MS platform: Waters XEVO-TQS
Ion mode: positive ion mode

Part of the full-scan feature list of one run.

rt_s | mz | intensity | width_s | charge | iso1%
383 | 733.800 | 4.5e7 | 152 | - | -
385 | 487.685 | 3.2e7 | 143 | - | -
386 | 109.918 | 3.0e7 | 6 | - | -
387 | 110.046 | 3.0e7 | 7 | - | -
387 | 686.627 | 2.7e7 | 7 | - | -
388 | 760.427 | 3.6e7 | 158 | - | -
389 | 760.491 | 3.4e7 | 26 | - | -
391 | 730.152 | 5.4e7 | 163 | - | -
391 | 110.110 | 3.1e7 | 7 | - | -
393 | 686.691 | 3.0e7 | 8 | - | -
394 | 240.330 | 3.5e7 | 81 | - | -
394 | 760.619 | 2.9e7 | 9 | - | -
395 | 760.555 | 3.0e7 | 27 | - | -
395 | 459.775 | 3.0e7 | 37 | - | -
396 | 240.394 | 3.3e7 | 74 | - | -
396 | 240.458 | 3.3e7 | 7 | - | -
401 | 125.860 | 1.3e8 | 67 | - | -
401 | 125.924 | 1.3e8 | 67 | - | -
401 | 125.988 | 1.3e8 | 69 | - | -
401 | 126.052 | 1.3e8 | 66 | - | -
401 | 240.138 | 4.3e7 | 83 | - | -
402 | 125.732 | 1.3e8 | 65 | - | -
402 | 125.796 | 1.3e8 | 67 | - | -
402 | 126.116 | 1.3e8 | 67 | - | -
402 | 126.180 | 1.3e8 | 66 | - | -
402 | 240.202 | 4.3e7 | 79 | - | -
402 | 240.074 | 4.1e7 | 91 | - | -
403 | 125.604 | 1.3e8 | 61 | - | -
403 | 125.668 | 1.3e8 | 65 | - | -
403 | 126.244 | 1.3e8 | 58 | - | -
404 | 125.540 | 1.3e8 | 56 | - | -
407 | 214.722 | 1.3e8 | 31 | - | -
407 | 125.476 | 1.3e8 | 50 | - | -
407 | 98.138 | 6.0e7 | 34 | - | -
407 | 833.074 | 4.6e7 | 200 | - | -
408 | 214.850 | 1.3e8 | 32 | - | -
408 | 126.372 | 9.2e7 | 42 | - | -
408 | 125.412 | 8.4e7 | 40 | - | -
408 | 98.009 | 6.1e7 | 39 | - | -
409 | 256.014 | 1.3e8 | 32 | - | -
409 | 256.078 | 1.3e8 | 31 | - | -
409 | 255.694 | 1.3e8 | 31 | - | -
409 | 255.950 | 1.3e8 | 33 | - | -
409 | 214.978 | 1.3e8 | 32 | - | -
409 | 215.042 | 1.3e8 | 31 | - | -
409 | 255.566 | 1.3e8 | 29 | - | -
409 | 255.502 | 1.3e8 | 27 | - | -
409 | 98.202 | 5.7e7 | 33 | - | -
409 | 833.138 | 4.2e7 | 196 | - | -
410 | 214.658 | 1.3e8 | 31 | - | -
410 | 255.630 | 1.3e8 | 30 | - | -
410 | 256.142 | 1.3e8 | 30 | - | -
410 | 256.206 | 1.2e8 | 27 | - | -
410 | 255.438 | 1.1e8 | 29 | - | -
410 | 256.270 | 8.2e7 | 27 | - | -
410 | 344.358 | 7.3e7 | 23 | - | -
410 | 98.266 | 4.6e7 | 21 | - | -
410 | 256.334 | 4.3e7 | 8 | - | -
411 | 214.530 | 1.3e8 | 30 | - | -
411 | 214.594 | 1.3e8 | 31 | - | -
411 | 255.758 | 1.3e8 | 32 | - | -
411 | 255.822 | 1.3e8 | 31 | - | -
411 | 255.886 | 1.3e8 | 31 | - | -
411 | 255.950 | 1.3e8 | 33 | - | -
411 | 256.078 | 1.3e8 | 31 | - | -
411 | 214.722 | 1.3e8 | 31 | - | -
411 | 214.786 | 1.3e8 | 32 | - | -
411 | 214.914 | 1.3e8 | 32 | - | -
411 | 126.308 | 1.3e8 | 48 | - | -
411 | 215.170 | 1.3e8 | 30 | - | -
411 | 214.466 | 1.3e8 | 26 | - | -
411 | 214.402 | 1.1e8 | 26 | - | -
411 | 215.234 | 1.1e8 | 26 | - | -
411 | 344.742 | 1.0e8 | 22 | - | -
411 | 344.614 | 9.8e7 | 21 | - | -
411 | 344.934 | 9.6e7 | 23 | - | -
411 | 344.870 | 9.6e7 | 22 | - | -
411 | 344.806 | 9.5e7 | 24 | - | -
411 | 344.486 | 9.4e7 | 21 | - | -
411 | 344.550 | 9.0e7 | 21 | - | -
411 | 344.998 | 8.9e7 | 22 | - | -
411 | 345.062 | 8.3e7 | 22 | - | -
411 | 344.422 | 8.1e7 | 23 | - | -
411 | 214.338 | 7.7e7 | 24 | - | -
411 | 345.126 | 6.6e7 | 19 | - | -
411 | 97.945 | 6.6e7 | 37 | - | -
411 | 97.881 | 6.4e7 | 38 | - | -
411 | 98.074 | 6.2e7 | 37 | - | -
411 | 344.294 | 6.1e7 | 18 | - | -
411 | 215.298 | 5.5e7 | 17 | - | -
411 | 334.756 | 4.5e7 | 17 | - | -
411 | 345.190 | 4.5e7 | 10 | - | -
411 | 344.230 | 4.1e7 | 9 | - | -
412 | 344.678 | 9.6e7 | 22 | - | -
412 | 97.753 | 6.0e7 | 35 | - | -
412 | 97.561 | 4.4e7 | 17 | - | -
412 | 81.555 | 4.3e7 | 9 | - | -
412 | 81.491 | 4.2e7 | 18 | - | -
412 | 81.619 | 4.1e7 | 10 | - | -
413 | 215.106 | 1.3e8 | 31 | - | -
413 | 255.374 | 8.6e7 | 26 | - | -
413 | 97.817 | 6.1e7 | 33 | - | -
413 | 97.689 | 6.0e7 | 32 | - | -
413 | 97.625 | 5.4e7 | 31 | - | -
413 | 167.026 | 5.3e7 | 43 | - | -
413 | 166.770 | 5.2e7 | 41 | - | -
415 | 166.962 | 6.1e7 | 42 | - | -
415 | 166.898 | 5.9e7 | 43 | - | -
415 | 167.154 | 5.6e7 | 42 | - | -
415 | 167.090 | 5.5e7 | 42 | - | -
415 | 166.834 | 5.4e7 | 43 | - | -
415 | 167.218 | 5.3e7 | 27 | - | -
415 | 166.706 | 5.1e7 | 29 | - | -
415 | 166.642 | 4.9e7 | 23 | - | -
417 | 125.476 | 1.3e8 | 50 | - | -
420 | 833.394 | 4.0e7 | 7 | - | -
426 | 326.690 | 3.8e7 | 9 | - | -
439 | 125.604 | 1.3e8 | 61 | - | -
440 | 609.369 | 3.7e7 | 56 | - | -
440 | 686.499 | 3.5e7 | 39 | - | -
444 | 686.563 | 3.1e7 | 15 | - | -
447 | 760.491 | 3.1e7 | 5 | - | -
448 | 327.266 | 3.6e7 | 35 | - | -
449 | 240.010 | 3.4e7 | 11 | - | -
449 | 487.685 | 3.4e7 | 31 | - | -
449 | 240.394 | 3.4e7 | 25 | - | -
450 | 831.410 | 3.3e7 | 25 | - | -
450 | 612.377 | 3.3e7 | 30 | - | -
450 | 834.290 | 2.9e7 | 14 | - | -
455 | 760.491 | 2.9e7 | 10 | - | -
457 | 834.226 | 3.4e7 | 34 | - | -
458 | 239.946 | 3.0e7 | 14 | - | -
461 | 513.737 | 3.7e7 | 33 | - | -
466 | 733.928 | 3.3e7 | 10 | - | -
469 | 834.290 | 2.9e7 | 6 | - | -
471 | 459.775 | 3.3e7 | 23 | - | -
475 | 712.422 | 3.1e7 | 34 | - | -
477 | 694.436 | 3.4e7 | 40 | - | -
479 | 535.885 | 3.1e7 | 8 | - | -
479 | 734.120 | 3.0e7 | 16 | - | -
481 | 172.852 | 4.7e7 | 29 | - | -
482 | 173.108 | 5.6e7 | 33 | - | -
482 | 173.236 | 5.3e7 | 30 | - | -
482 | 172.916 | 5.0e7 | 29 | - | -
482 | 173.364 | 4.4e7 | 26 | - | -
483 | 173.044 | 5.4e7 | 31 | - | -
483 | 173.300 | 4.9e7 | 29 | - | -
483 | 172.724 | 4.5e7 | 22 | - | -
483 | 172.660 | 3.7e7 | 22 | - | -
483 | 173.428 | 3.7e7 | 17 | - | -
487 | 172.788 | 4.5e7 | 23 | - | -
488 | 172.980 | 5.4e7 | 31 | - | -
488 | 173.172 | 5.3e7 | 30 | - | -
488 | 760.491 | 3.3e7 | 27 | - | -
488 | 734.056 | 3.3e7 | 6 | - | -
489 | 612.377 | 3.8e7 | 13 | - | -
496 | 757.355 | 3.3e7 | 35 | - | -
497 | 240.394 | 3.1e7 | 22 | - | -
498 | 536.013 | 3.0e7 | 29 | - | -
499 | 535.885 | 3.3e7 | 35 | - | -
499 | 535.949 | 2.9e7 | 25 | - | -
506 | 709.221 | 3.6e7 | 10 | - | -
506 | 459.775 | 2.8e7 | 15 | - | -
506 | 536.141 | 2.7e7 | 8 | - | -
507 | 535.757 | 2.7e7 | 22 | - | -
513 | 239.946 | 2.7e7 | 6 | - | -
515 | 714.982 | 2.6e7 | 7 | - | -
516 | 686.691 | 2.8e7 | 33 | - | -
517 | 734.120 | 3.1e7 | 27 | - | -
520 | 733.992 | 3.8e7 | 130 | - | -
520 | 734.184 | 2.9e7 | 6 | - | -
521 | 692.259 | 3.0e7 | 11 | - | -
525 | 331.555 | 3.0e7 | 15 | - | -
525 | 714.854 | 2.9e7 | 10 | - | -
525 | 834.354 | 2.9e7 | 11 | - | -
526 | 515.850 | 3.2e7 | 30 | - | -
530 | 536.013 | 2.9e7 | 8 | - | -
531 | 240.458 | 3.0e7 | 24 | - | -
531 | 535.821 | 2.9e7 | 23 | - | -
532 | 535.949 | 2.9e7 | 15 | - | -
533 | 459.775 | 3.3e7 | 10 | - | -
533 | 760.491 | 3.2e7 | 33 | - | -
534 | 536.077 | 2.8e7 | 13 | - | -
536 | 686.755 | 3.0e7 | 35 | - | -
538 | 535.885 | 2.9e7 | 19 | - | -
540 | 536.013 | 2.8e7 | 13 | - | -
541 | 240.010 | 3.3e7 | 75 | - | -
546 | 694.500 | 2.9e7 | 8 | - | -
547 | 734.120 | 3.4e7 | 42 | - | -
549 | 515.850 | 3.2e7 | 16 | - | -
549 | 535.949 | 2.8e7 | 7 | - | -
555 | 714.854 | 3.0e7 | 8 | - | -
555 | 686.883 | 2.9e7 | 17 | - | -
555 | 686.627 | 2.8e7 | 6 | - | -
558 | 686.755 | 2.8e7 | 8 | - | -
561 | 612.441 | 2.9e7 | 9 | - | -
564 | 760.491 | 3.1e7 | 25 | - | -
564 | 714.726 | 2.6e7 | 9 | - | -
565 | 686.627 | 2.9e7 | 9 | - | -
565 | 834.290 | 2.8e7 | 7 | - | -
565 | 686.691 | 2.7e7 | 19 | - | -
569 | 760.555 | 2.7e7 | 11 | - | -
570 | 515.850 | 3.0e7 | 21 | - | -
570 | 686.819 | 3.0e7 | 25 | - | -
571 | 535.885 | 3.0e7 | 26 | - | -
572 | 535.757 | 2.7e7 | 19 | - | -
573 | 535.821 | 3.1e7 | 19 | - | -
576 | 327.330 | 2.9e7 | 17 | - | -
577 | 686.691 | 2.8e7 | 8 | - | -
577 | 536.077 | 2.8e7 | 13 | - | -
585 | 694.500 | 2.8e7 | 19 | - | -
590 | 535.821 | 3.0e7 | 10 | - | -
592 | 239.946 | 3.1e7 | 42 | - | -
594 | 734.120 | 3.0e7 | 19 | - | -
